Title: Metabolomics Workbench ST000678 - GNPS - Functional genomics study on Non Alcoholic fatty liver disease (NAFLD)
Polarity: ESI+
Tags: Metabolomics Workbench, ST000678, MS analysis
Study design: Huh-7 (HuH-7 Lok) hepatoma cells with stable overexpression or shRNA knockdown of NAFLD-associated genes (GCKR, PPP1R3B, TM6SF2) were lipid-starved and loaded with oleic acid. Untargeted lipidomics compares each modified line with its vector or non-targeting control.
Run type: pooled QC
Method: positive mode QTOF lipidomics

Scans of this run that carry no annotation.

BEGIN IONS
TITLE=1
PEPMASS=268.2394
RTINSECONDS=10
59.0530 12
84.0813 13
85.0412 4
98.9839 10
108.0854 4
125.1061 8
126.0887 11
127.0857 12
136.0624 14
138.9614 4
142.0809 8
142.1192 4
143.1491 18
143.1594 15
149.0223 12
150.0903 4
152.0546 4
152.1071 14
164.9520 7
167.0788 8
167.1529 23
175.1311 4
177.0604 7
183.1200 4
191.1517 14
208.0171 14
209.1646 48
215.1007 4
226.0812 5
226.1148 8
226.1821 4
238.1348 14
250.1073 4
251.1316 9
251.1832 100
268.2375 51
END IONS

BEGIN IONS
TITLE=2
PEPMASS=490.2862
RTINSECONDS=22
89.0576 7
103.0359 9
112.8915 4
133.0808 13
147.0592 3
177.1056 7
207.1158 3
221.1302 3
229.0807 10
235.1110 4
314.1663 23
427.2372 5
455.2375 6
473.2450 100
END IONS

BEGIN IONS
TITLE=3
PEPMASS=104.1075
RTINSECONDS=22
56.0507 1
58.0657 19
59.0735 2
60.0813 26
104.1052 100
END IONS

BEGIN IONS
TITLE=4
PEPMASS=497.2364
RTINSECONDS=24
136.9401 10
218.9424 8
234.9159 6
300.9455 4
316.9200 13
332.8955 3
398.9249 4
414.9013 1
495.6584 1
497.2352 100
END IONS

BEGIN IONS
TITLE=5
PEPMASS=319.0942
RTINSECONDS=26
96.9196 3
136.9400 57
138.9386 100
138.9950 6
168.9480 3
218.9438 30
220.9420 63
233.0380 13
234.9143 4
236.8892 5
236.9156 38
237.0472 4
237.1051 7
255.1090 6
258.9779 3
274.9088 4
302.1127 6
302.1671 4
END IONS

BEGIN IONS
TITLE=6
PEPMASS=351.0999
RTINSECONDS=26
104.9920 11
112.8956 9
136.9382 1
170.8557 1
186.9945 21
252.8625 3
253.0171 1
253.1125 1
268.8295 8
268.9983 33
269.0857 4
269.1125 2
269.1317 3
291.0431 5
291.1000 1
291.1474 2
292.8765 2
307.0269 1
333.0969 1
351.1014 100
END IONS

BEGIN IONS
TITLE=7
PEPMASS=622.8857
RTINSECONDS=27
112.8977 12
114.8945 9
136.9433 15
166.9505 16
263.0404 12
276.9034 9
278.9562 32
292.8883 13
294.8794 20
294.9342 26
300.9466 11
308.8415 14
330.9605 16
344.9861 17
345.0425 8
360.9483 33
360.9624 17
376.9354 74
390.9957 11
398.9451 10
425.1321 9
442.9170 13
442.9576 13
458.8881 16
458.9263 15
458.9501 19
480.9469 8
518.8945 19
524.9713 37
525.1667 10
538.8885 11
540.8726 13
540.9377 67
548.9347 15
562.8259 17
622.8810 100
END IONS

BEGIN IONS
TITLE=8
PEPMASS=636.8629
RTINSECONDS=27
112.8954 11
136.9399 9
150.9763 17
166.9435 8
276.8997 24
285.0809 7
292.8750 61
300.9398 9
307.0115 16
316.9319 8
330.9458 9
331.0734 6
390.9852 7
391.0195 9
398.9258 21
412.9579 11
440.8055 7
440.9143 15
456.8826 54
457.0294 11
457.0703 13
472.8486 21
480.9139 16
494.9751 15
536.9539 8
538.8784 22
538.9069 16
539.0294 19
554.8555 19
576.8885 9
576.9289 21
576.9653 16
577.0382 6
577.0755 6
606.8547 9
636.8622 100
END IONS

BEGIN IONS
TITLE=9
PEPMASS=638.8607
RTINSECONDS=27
136.9387 17
166.9488 16
218.9490 21
276.9127 13
278.8961 13
278.9445 16
279.0383 13
292.8809 23
294.8778 26
294.9277 30
294.9442 15
300.9552 27
307.0087 20
332.9011 12
360.9520 28
376.9365 100
376.9699 18
392.9113 40
406.9346 15
425.1375 29
458.8697 22
458.8899 12
458.9405 30
464.9525 11
474.8433 16
474.8689 16
480.8788 11
510.9214 23
540.8786 18
540.9279 41
556.8578 36
556.9022 13
578.8211 70
578.8630 21
578.9266 12
638.8590 30
END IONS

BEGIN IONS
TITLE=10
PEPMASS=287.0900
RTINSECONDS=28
59.0613 4
78.9595 2
112.8942 4
122.9250 5
122.9634 3
123.1137 2
136.9384 3
153.0590 2
165.0887 2
167.1380 1
169.1237 1
189.0521 2
203.1364 4
204.9632 2
204.9723 4
209.1504 2
210.1183 7
213.0417 4
213.0995 2
218.9409 2
224.1667 2
226.9626 1
227.0515 2
227.1306 2
227.1659 2
228.1272 1
237.1498 3
242.9591 4
245.1559 2
252.1260 6
252.1749 2
255.1129 7
269.1715 1
269.2105 9
270.1394 3
287.0888 100
END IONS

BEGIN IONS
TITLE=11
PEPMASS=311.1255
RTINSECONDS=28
107.0877 1
111.0437 1
112.8966 1
114.8915 1
135.0794 1
136.9372 1
147.0744 1
153.0527 1
166.1581 1
176.8818 1
181.1182 1
191.1101 1
195.1063 1
209.0752 1
209.1160 12
223.1282 1
229.0530 1
229.0849 1
237.1109 8
251.1246 2
251.1897 1
253.1520 1
255.1217 3
279.1692 1
293.1726 3
293.2092 2
294.1397 1
294.1871 1
294.2069 1
294.2488 1
311.1238 100
END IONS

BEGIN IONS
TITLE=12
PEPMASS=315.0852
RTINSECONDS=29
59.0624 15
88.1108 2
136.9393 2
149.0626 2
150.9779 9
191.0771 1
199.1287 1
215.1185 1
224.1096 1
225.0966 3
227.1146 3
232.9936 1
233.0548 2
233.0746 3
233.0877 1
233.1143 1
240.0978 1
243.1048 2
243.1177 2
251.1584 1
254.9133 2
255.0989 1
255.1174 4
255.1612 1
269.1377 3
283.1505 1
287.1440 1
297.1068 2
297.1252 2
297.1783 1
297.2119 1
298.1193 2
298.1640 2
298.2108 2
300.1124 1
315.0881 100
END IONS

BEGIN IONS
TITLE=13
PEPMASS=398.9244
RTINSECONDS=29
136.9395 41
218.9422 29
234.9191 6
300.9454 31
301.1149 4
301.1332 4
302.0146 4
316.9232 25
317.0667 4
317.1131 100
338.9594 7
346.0147 8
381.9807 14
398.9204 26
END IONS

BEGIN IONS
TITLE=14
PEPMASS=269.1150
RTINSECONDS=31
97.0654 3
104.9933 5
135.0453 2
137.0953 4
139.0392 5
153.0497 8
153.0915 4
181.0637 3
181.0940 4
186.9929 9
195.0949 3
209.1157 78
215.1826 3
219.1376 3
223.0905 4
224.0972 5
251.1257 40
251.1615 5
251.2001 6
269.1188 100
END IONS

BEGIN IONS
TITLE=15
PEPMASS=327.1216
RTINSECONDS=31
59.0625 2
88.1146 2
98.9837 8
119.0820 1
151.0556 2
152.0601 2
174.9911 5
197.0641 1
207.1045 1
215.0253 1
225.0913 1
233.0354 1
239.1185 2
245.0827 1
245.1184 3
249.1804 1
251.0013 6
251.1263 2
263.1605 1
264.2010 1
267.0723 6
267.1219 3
269.0771 1
274.1829 1
280.1047 1
282.1797 2
283.1597 1
286.1129 1
309.1596 3
309.1813 1
309.2028 4
309.2392 1
310.1527 2
310.1698 3
310.2339 2
327.1208 100
END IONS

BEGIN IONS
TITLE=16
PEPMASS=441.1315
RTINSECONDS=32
59.0585 1
261.1183 1
277.0807 5
281.1297 1
283.0602 1
341.1320 1
343.0977 1
343.1422 2
359.0941 1
359.1613 2
359.2060 2
381.1105 1
381.1788 1
406.1808 1
423.2357 1
441.1299 100
END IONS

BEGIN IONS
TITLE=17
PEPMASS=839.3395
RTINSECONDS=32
425.1356 35
453.1665 100
839.3390 14
END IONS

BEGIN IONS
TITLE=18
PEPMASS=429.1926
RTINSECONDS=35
59.0589 7
69.0318 4
105.0728 15
111.0392 5
119.0861 20
133.0636 100
135.0822 5
147.0653 5
149.0687 4
243.1039 7
279.1180 18
279.1303 12
295.1021 5
295.1336 10
327.1572 10
341.1675 8
346.9677 11
347.1663 8
347.2741 8
369.0028 80
394.2995 11
412.2044 13
412.3000 15
END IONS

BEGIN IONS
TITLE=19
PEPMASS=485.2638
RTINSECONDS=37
69.0443 1
71.0622 28
119.0866 1
185.0113 1
283.1911 2
284.1682 1
337.1247 1
403.1228 1
424.9795 1
425.1199 2
450.3170 2
451.1378 1
468.2162 1
485.2655 100
END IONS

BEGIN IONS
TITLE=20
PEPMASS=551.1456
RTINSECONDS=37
453.1678 100
469.1643 4
551.1443 12
END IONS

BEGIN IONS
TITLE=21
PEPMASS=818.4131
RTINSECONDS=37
119.0855 8
281.1383 4
387.1795 28
404.2053 20
415.2111 100
432.2369 62
818.4086 37
END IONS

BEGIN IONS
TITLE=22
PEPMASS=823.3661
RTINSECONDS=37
409.1608 29
437.1920 100
453.1663 9
823.3610 39
END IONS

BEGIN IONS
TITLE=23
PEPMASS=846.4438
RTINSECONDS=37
119.0861 12
135.0809 3
281.1390 8
415.2108 100
432.2368 52
846.4387 23
END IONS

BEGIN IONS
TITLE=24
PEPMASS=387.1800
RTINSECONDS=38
105.0708 100
119.0491 6
121.0648 17
129.0572 4
147.0641 4
175.0156 22
267.1244 12
275.0662 7
281.1051 5
331.1303 74
369.1700 6
END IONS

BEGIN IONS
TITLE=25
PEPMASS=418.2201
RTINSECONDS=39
88.1097 2
92.0586 1
119.0471 2
119.0852 35
120.0895 33
121.0924 11
122.0983 2
134.0685 2
135.0771 3
136.0833 4
137.0960 2
241.1783 2
249.1877 1
265.1065 1
267.1135 4
281.0945 3
283.1492 1
284.1492 1
297.1308 3
298.1192 2
305.2110 1
309.1648 1
347.2714 1
369.1942 3
369.2444 1
377.1178 3
377.1479 1
383.1553 2
383.2105 1
383.2368 2
383.2688 5
383.3100 2
401.2199 7
401.2566 2
401.3004 2
418.2205 100
END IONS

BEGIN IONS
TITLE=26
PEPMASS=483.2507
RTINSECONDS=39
69.0474 22
119.0856 8
135.0797 3
281.1499 2
387.3245 1
388.1968 2
415.2109 25
423.2221 3
429.3406 1
430.3386 1
447.3302 2
448.3454 1
465.3570 2
466.1667 1
466.1880 4
466.3318 2
466.3806 1
483.2450 100
END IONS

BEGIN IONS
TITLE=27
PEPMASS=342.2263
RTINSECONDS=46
57.0727 4
88.1140 3
149.0956 11
159.1184 4
161.1313 4
165.0908 4
191.1059 7
201.1664 8
209.1133 8
219.1056 4
223.1347 3
229.1579 19
233.1106 4
240.9871 7
247.1698 15
249.1792 6
257.1554 10
275.1654 38
279.1948 58
289.2181 7
293.1751 46
301.1429 95
306.2504 4
307.2294 13
307.2607 7
324.2157 3
325.2003 100
325.2358 12
325.2732 6
342.2274 83
END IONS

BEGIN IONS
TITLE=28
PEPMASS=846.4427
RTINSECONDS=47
119.0861 8
281.1389 6
415.2124 100
432.2384 31
846.4424 20
END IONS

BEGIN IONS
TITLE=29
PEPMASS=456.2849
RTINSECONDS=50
59.0637 5
88.1136 35
375.3236 6
385.3123 6
403.3184 15
421.3294 16
439.3373 22
456.2859 100
END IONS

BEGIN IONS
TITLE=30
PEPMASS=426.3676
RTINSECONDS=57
59.0633 9
88.1136 5
89.0610 8
114.0911 4
119.0909 5
133.0857 10
137.0880 4
149.0239 6
177.1104 3
239.1405 5
283.1740 22
283.1942 4
313.1382 8
321.2706 7
373.2926 9
390.3497 8
391.2796 7
391.2975 5
408.3611 7
409.1614 6
409.2122 4
409.3148 100
409.3912 8
END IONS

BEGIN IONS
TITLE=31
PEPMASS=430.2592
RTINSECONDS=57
88.0749 2
88.1132 77
115.0755 14
119.0884 2
133.0656 16
251.1246 7
263.2395 3
279.1231 6
313.1425 3
335.2581 2
349.2542 4
353.2470 2
395.1879 4
395.3231 3
413.1891 10
413.2255 26
413.2875 3
430.2577 100
END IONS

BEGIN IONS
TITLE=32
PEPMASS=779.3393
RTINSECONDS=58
274.2722 6
275.2772 8
365.1368 79
365.2043 4
381.1114 13
437.1529 11
437.1932 100
453.1707 3
467.2935 5
779.3496 19
END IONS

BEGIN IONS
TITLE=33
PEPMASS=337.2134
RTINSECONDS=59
59.0619 100
119.0877 6
123.0870 3
133.0658 5
221.1103 4
279.0980 9
301.2409 7
302.2093 5
305.1996 6
319.2184 9
319.2352 4
319.2661 7
END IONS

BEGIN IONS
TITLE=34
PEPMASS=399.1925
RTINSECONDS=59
83.0486 4
119.0839 16
135.0778 3
175.0125 4
227.0426 10
235.1528 4
283.1124 5
287.0677 19
317.1111 7
338.9680 4
343.1317 92
399.1985 100
END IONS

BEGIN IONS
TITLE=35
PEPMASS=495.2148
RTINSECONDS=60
86.0976 1
184.0719 16
185.0741 5
335.1257 1
413.2589 1
435.1374 1
435.1583 6
435.2379 1
437.1855 1
459.3928 1
477.3171 2
493.6514 1
495.2082 100
END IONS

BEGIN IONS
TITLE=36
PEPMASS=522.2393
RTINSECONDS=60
105.0697 6
260.9932 3
337.0283 10
385.1618 5
393.0841 37
449.1468 100
466.1839 3
505.2208 39
522.2404 32
END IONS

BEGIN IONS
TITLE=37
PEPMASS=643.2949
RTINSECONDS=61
149.0231 5
205.0848 7
274.2744 4
275.2755 5
313.1422 29
314.1463 28
330.1716 4
331.1741 5
365.1339 100
END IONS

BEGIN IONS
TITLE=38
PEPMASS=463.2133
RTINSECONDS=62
59.0610 14
97.0799 1
183.1041 3
249.1917 2
298.9449 2
365.1157 3
365.1413 8
381.1166 36
381.2644 3
403.1118 5
403.1402 5
403.2130 5
405.2386 1
409.3117 1
410.3289 4
422.1765 11
427.3021 6
427.3328 1
445.3323 29
445.3741 3
446.3501 4
463.2101 100
END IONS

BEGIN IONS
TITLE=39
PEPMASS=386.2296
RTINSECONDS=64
74.0963 6
159.0826 9
173.1298 3
187.1121 4
201.1291 5
215.1421 29
219.1361 9
313.1186 100
333.2688 5
351.2892 9
369.1829 32
369.3031 3
END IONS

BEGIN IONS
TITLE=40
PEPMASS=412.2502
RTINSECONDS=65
55.0569 2
83.0876 9
88.1167 3
92.0671 4
100.1131 52
102.1298 2
133.0653 3
135.1184 2
175.1418 2
197.1255 3
217.0458 6
237.1873 4
245.1100 13
245.1277 8
261.0479 11
262.0467 9
359.2548 3
359.2815 6
359.2973 11
359.3203 5
363.2529 9
371.1605 6
371.1764 3
377.2610 5
377.2797 5
377.3006 23
377.3339 17
395.2876 15
395.3176 19
412.2525 100
END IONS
